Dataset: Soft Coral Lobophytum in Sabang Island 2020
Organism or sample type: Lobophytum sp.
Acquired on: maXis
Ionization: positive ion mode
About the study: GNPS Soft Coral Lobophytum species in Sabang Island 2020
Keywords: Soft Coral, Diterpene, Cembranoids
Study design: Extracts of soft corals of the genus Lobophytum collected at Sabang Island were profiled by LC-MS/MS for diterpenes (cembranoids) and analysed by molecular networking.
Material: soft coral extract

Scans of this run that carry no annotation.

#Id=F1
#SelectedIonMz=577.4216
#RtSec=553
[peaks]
93.0422 [29];
95.0574 [30];
105.0431 [40];
107.0593 [184];
119.0611 [36];
133.0774 [55];
145.0799 [34];
147.0952 [57];
159.0961 [80];
171.0962 [46];
173.1136 [53];
211.1324 [36];
227.1631 [30];
267.1968 [58];
275.1838 [34];
285.2088 [35];
289.1668 [40];
325.2041 [1000];
326.2072 [267];
545.3792 [82];
575.4078 [111];
577.4214 [612]
//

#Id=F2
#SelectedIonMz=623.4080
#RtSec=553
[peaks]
84.9995 [24];
165.1435 [42];
207.1580 [54];
289.9323 [24];
325.2043 [1000];
326.2069 [240];
327.2109 [28];
331.9441 [62];
343.2146 [23];
351.9513 [38];
393.9634 [114];
413.9727 [55];
415.9653 [62];
455.9820 [94];
457.9804 [34];
475.9903 [122];
477.9855 [171];
540.0042 [487];
541.0046 [53];
558.0149 [177];
623.4075 [177]
//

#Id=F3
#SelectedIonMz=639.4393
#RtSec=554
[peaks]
83.0564 [27];
95.0594 [32];
97.0728 [31];
109.0754 [31];
121.0760 [24];
133.0778 [28];
256.2474 [46];
262.2395 [524];
263.2412 [29];
280.2513 [202];
281.2566 [24];
334.3033 [27];
339.1851 [34];
353.1996 [265];
354.2036 [68];
500.4799 [1000];
501.4832 [136];
518.4911 [923];
519.4938 [116];
625.5053 [51];
637.4377 [41];
639.4390 [140]
//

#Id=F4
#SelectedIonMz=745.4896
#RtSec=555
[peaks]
184.0546 [1000];
185.0581 [56];
489.2445 [34];
497.3058 [83];
498.3079 [26];
745.4893 [407]
//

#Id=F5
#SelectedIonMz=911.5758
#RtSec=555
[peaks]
184.0558 [7];
313.2628 [12];
655.3310 [22];
656.3358 [7];
659.3631 [55];
660.3648 [20];
661.3630 [6];
745.4860 [7];
749.5203 [9];
911.5755 [1000]
//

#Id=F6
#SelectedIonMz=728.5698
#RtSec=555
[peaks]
95.0574 [33];
184.0542 [145];
217.1787 [41];
259.2291 [84];
272.2460 [92];
276.2562 [554];
277.2594 [123];
294.2679 [61];
309.2321 [196];
310.2358 [38];
313.2636 [1000];
314.2669 [206];
368.3077 [78];
428.3656 [36];
530.4918 [134];
531.4938 [61];
532.5037 [35];
547.4724 [111];
548.4980 [106];
549.5056 [40];
710.5555 [50];
726.5837 [75]
//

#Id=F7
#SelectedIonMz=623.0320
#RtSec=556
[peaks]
165.1442 [55];
207.1576 [70];
269.9225 [37];
289.9311 [47];
309.1969 [47];
325.2029 [122];
331.9430 [110];
341.1987 [41];
351.9504 [64];
353.9467 [38];
393.9652 [176];
413.9712 [103];
415.9660 [108];
455.9824 [135];
457.9750 [53];
475.9898 [145];
477.9854 [287];
540.0037 [791];
541.0049 [76];
558.0140 [218];
559.0194 [45];
623.0316 [1000]
//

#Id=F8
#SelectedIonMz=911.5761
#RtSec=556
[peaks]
313.2634 [11];
314.2660 [7];
655.3307 [25];
656.3313 [9];
659.3622 [71];
660.3632 [21];
661.3662 [5];
749.5190 [15];
750.5201 [7];
911.5757 [1000]
//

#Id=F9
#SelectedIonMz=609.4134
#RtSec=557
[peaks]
84.9996 [145];
97.0744 [18];
135.0932 [13];
144.0786 [34];
177.1439 [34];
195.1562 [54];
239.2218 [21];
257.2343 [33];
297.1947 [191];
298.1978 [24];
309.1697 [14];
323.1876 [35];
339.1854 [13];
341.1998 [14];
353.1636 [112];
354.1680 [21];
355.1765 [26];
356.2710 [19];
357.1936 [19];
606.4070 [44];
607.4075 [50];
609.4130 [1000]
//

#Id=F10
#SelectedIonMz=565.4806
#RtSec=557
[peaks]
81.0405 [55];
95.0566 [123];
107.0596 [79];
109.0751 [92];
133.0771 [64];
145.0782 [68];
159.0976 [59];
175.0942 [111];
183.0977 [76];
185.1147 [56];
197.1131 [56];
203.0892 [125];
217.1797 [97];
219.0847 [87];
267.1617 [71];
282.2672 [111];
295.1596 [75];
309.2333 [174];
310.3037 [93];
313.2637 [1000];
314.2664 [257];
563.4306 [65]
//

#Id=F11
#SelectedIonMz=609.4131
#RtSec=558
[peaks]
84.9995 [162];
97.0728 [20];
135.0935 [22];
144.0818 [35];
177.1446 [74];
195.1562 [80];
239.2220 [41];
257.2333 [34];
297.1952 [243];
298.2003 [35];
309.1729 [30];
323.1885 [29];
327.1819 [23];
335.1512 [32];
353.1638 [224];
354.1639 [33];
355.1798 [58];
357.1961 [43];
494.2750 [24];
606.4045 [119];
607.4067 [117];
609.4136 [1000]
//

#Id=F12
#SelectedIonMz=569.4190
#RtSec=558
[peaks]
93.0424 [247];
121.0397 [300];
131.0621 [227];
133.0770 [280];
145.0777 [215];
147.0939 [211];
149.0367 [195];
157.0797 [196];
171.0962 [269];
175.0927 [520];
183.0979 [292];
197.1140 [232];
203.0893 [474];
203.1256 [305];
219.0845 [574];
227.0899 [192];
249.1497 [210];
267.1591 [272];
295.1576 [305];
313.1674 [227];
567.4017 [561];
569.4166 [1000]
//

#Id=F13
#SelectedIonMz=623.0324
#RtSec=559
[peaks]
84.9995 [38];
289.9318 [47];
325.2013 [51];
331.9448 [62];
351.9526 [63];
353.9472 [41];
371.2115 [39];
393.9633 [173];
413.9702 [115];
415.9670 [81];
455.9830 [173];
457.9777 [43];
475.9887 [173];
477.9841 [346];
540.0043 [808];
541.0045 [85];
558.0150 [296];
621.4387 [45];
623.0306 [1000]
//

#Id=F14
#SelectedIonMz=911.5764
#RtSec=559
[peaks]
104.0794 [36];
132.0784 [36];
184.0536 [78];
259.1559 [47];
415.1681 [100];
471.2340 [86];
527.3010 [91];
563.2255 [30];
581.2394 [47];
597.4334 [26];
619.2861 [43];
639.2823 [27];
655.3325 [31];
659.3619 [56];
675.3514 [36];
711.5877 [23];
774.5543 [71];
908.6336 [30];
909.5806 [27];
909.6329 [32];
909.7466 [34];
911.5757 [1000]
//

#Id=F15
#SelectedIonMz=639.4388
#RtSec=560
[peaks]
262.2395 [132];
280.2518 [59];
309.2299 [27];
339.1847 [30];
353.2000 [1000];
354.2037 [215];
355.2072 [31];
500.4798 [225];
501.4825 [27];
518.4898 [209];
519.4911 [30];
637.4379 [21];
639.4381 [400]
//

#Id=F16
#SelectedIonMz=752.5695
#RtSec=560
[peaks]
81.0403 [143];
95.0582 [150];
109.0753 [111];
123.0922 [127];
145.0790 [125];
179.1605 [254];
184.0540 [118];
245.2116 [113];
257.2126 [798];
258.2155 [204];
274.2407 [457];
275.2257 [364];
280.2511 [1000];
281.2543 [201];
292.2527 [155];
376.3127 [303];
394.3241 [219];
536.4809 [215];
554.4913 [735];
555.4944 [311];
572.5018 [400];
573.5040 [184]
//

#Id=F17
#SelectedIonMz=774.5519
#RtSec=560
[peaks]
184.0545 [154];
185.0579 [11];
346.2639 [18];
612.4955 [14];
613.4977 [5];
771.5042 [23];
771.5623 [13];
772.5162 [15];
772.6208 [7];
774.5526 [1000]
//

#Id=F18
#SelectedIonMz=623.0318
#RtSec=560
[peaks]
289.9305 [58];
331.9423 [97];
333.9380 [39];
341.1987 [41];
351.9528 [77];
393.9641 [180];
413.9716 [124];
415.9678 [85];
455.9831 [164];
457.9803 [46];
475.9885 [185];
477.9848 [301];
540.0032 [786];
541.0079 [94];
558.0143 [285];
621.4456 [42];
623.0312 [1000]
//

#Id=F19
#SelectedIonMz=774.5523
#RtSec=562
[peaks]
184.0544 [158];
185.0578 [9];
346.2644 [16];
494.3044 [6];
612.4971 [16];
613.5007 [7];
771.5093 [17];
771.5582 [11];
772.5047 [13];
772.6221 [12];
774.5518 [1000]
//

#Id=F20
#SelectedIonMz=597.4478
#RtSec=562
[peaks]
107.0601 [13];
147.0936 [8];
225.0596 [9];
257.1373 [13];
308.2004 [18];
309.2067 [9];
311.1874 [12];
313.1892 [8];
339.1838 [58];
340.1862 [11];
341.1999 [249];
342.2020 [57];
343.2149 [25];
344.2204 [7];
381.2339 [9];
495.3440 [18];
509.3578 [20];
510.3601 [10];
551.4063 [10];
594.4183 [13];
595.4492 [344];
597.4482 [1000]
//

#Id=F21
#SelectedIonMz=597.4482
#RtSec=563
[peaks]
121.0761 [6];
145.0786 [10];
191.0871 [7];
308.2014 [8];
309.2107 [6];
311.1885 [6];
313.1895 [12];
339.1835 [36];
340.1852 [8];
341.1997 [192];
342.2025 [58];
343.2118 [19];
381.2353 [9];
495.3412 [25];
496.3454 [7];
509.3593 [7];
581.4600 [6];
594.4205 [14];
595.4483 [301];
597.4482 [1000]
//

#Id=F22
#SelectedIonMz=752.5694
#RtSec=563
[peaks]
81.0408 [252];
95.0584 [324];
131.0611 [224];
145.0785 [219];
179.1597 [273];
184.0546 [756];
257.2124 [827];
274.2417 [457];
275.2256 [628];
280.2504 [1000];
292.2518 [208];
361.2646 [511];
362.2683 [219];
376.3137 [449];
392.2876 [208];
394.3225 [331];
554.4938 [657];
555.4974 [283];
572.5024 [361];
611.5386 [196];
613.5588 [548];
614.5580 [193]
//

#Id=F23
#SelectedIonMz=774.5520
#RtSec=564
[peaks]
104.0789 [20];
184.0544 [1000];
185.0586 [87];
518.4935 [23];
771.5554 [62];
772.5206 [28];
772.5709 [36];
772.6203 [55];
774.5522 [499]
//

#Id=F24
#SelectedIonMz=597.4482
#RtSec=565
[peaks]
107.0602 [17];
109.0387 [15];
145.0801 [23];
159.0969 [20];
173.1118 [17];
287.1484 [19];
308.2015 [22];
311.1857 [15];
313.1885 [18];
339.1847 [176];
340.1870 [48];
341.1995 [236];
342.2012 [61];
343.2183 [49];
381.2320 [20];
481.3241 [64];
482.3275 [27];
495.3419 [24];
579.4323 [20];
594.4226 [35];
595.4402 [677];
597.4479 [1000]
//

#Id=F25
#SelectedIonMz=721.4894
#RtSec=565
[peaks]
101.0437 [19];
104.0823 [69];
124.9749 [20];
132.0787 [20];
147.0964 [24];
175.1281 [24];
184.0546 [750];
185.0582 [75];
186.0586 [33];
285.2271 [22];
441.1220 [17];
465.2437 [16];
469.2737 [131];
470.2786 [50];
493.2758 [45];
497.3003 [25];
577.5517 [74];
578.5561 [45];
718.5020 [40];
718.5847 [42];
719.5153 [49];
721.4895 [1000]
//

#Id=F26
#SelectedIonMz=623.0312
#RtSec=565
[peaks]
289.9308 [42];
331.9442 [85];
341.1997 [76];
351.9509 [73];
353.9464 [38];
373.9600 [43];
393.9614 [140];
413.9722 [86];
415.9672 [87];
455.9828 [126];
457.9796 [48];
475.9904 [136];
477.9862 [266];
540.0042 [887];
541.0084 [86];
558.0152 [257];
621.4219 [55];
623.0325 [1000]
//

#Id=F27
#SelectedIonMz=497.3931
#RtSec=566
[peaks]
79.0229 [9];
137.1093 [9];
145.0800 [11];
158.9425 [8];
165.0689 [11];
181.0291 [24];
196.1572 [9];
209.0607 [11];
221.1412 [11];
253.0252 [24];
309.1005 [21];
325.1569 [9];
355.2155 [18];
365.1589 [38];
366.1641 [21];
368.3361 [9];
455.3158 [9];
494.4538 [9];
494.5638 [20];
495.2511 [15];
495.5699 [11];
497.3932 [1000]
//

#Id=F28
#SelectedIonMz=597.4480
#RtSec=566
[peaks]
107.0596 [14];
135.0918 [8];
157.0794 [11];
171.0970 [7];
199.1305 [10];
311.1844 [11];
339.1841 [211];
340.1886 [42];
341.1992 [117];
342.2013 [30];
343.2122 [41];
467.3091 [8];
579.4302 [10];
594.4177 [34];
595.4330 [370];
597.4475 [1000]
//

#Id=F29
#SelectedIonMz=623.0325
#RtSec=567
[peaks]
269.9222 [38];
289.9301 [44];
331.9458 [94];
341.2000 [114];
351.9519 [78];
393.9634 [151];
413.9711 [135];
415.9668 [92];
455.9832 [146];
457.9789 [53];
475.9885 [185];
477.9861 [270];
478.9878 [40];
540.0035 [832];
541.0088 [86];
558.0162 [268];
621.4470 [61];
623.0311 [1000]
//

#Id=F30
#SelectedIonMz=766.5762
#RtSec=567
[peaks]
86.0685 [50];
128.1196 [37];
146.9592 [183];
184.0544 [1000];
185.0588 [53];
321.3047 [419];
322.3092 [122];
359.2503 [58];
361.2646 [219];
362.2705 [56];
406.3000 [56];
561.5240 [122];
562.5273 [45];
583.5022 [53];
625.5198 [58];
705.4791 [40];
707.4991 [404];
708.5042 [229];
709.5115 [112];
764.5682 [81];
764.6315 [54];
766.5750 [243]
//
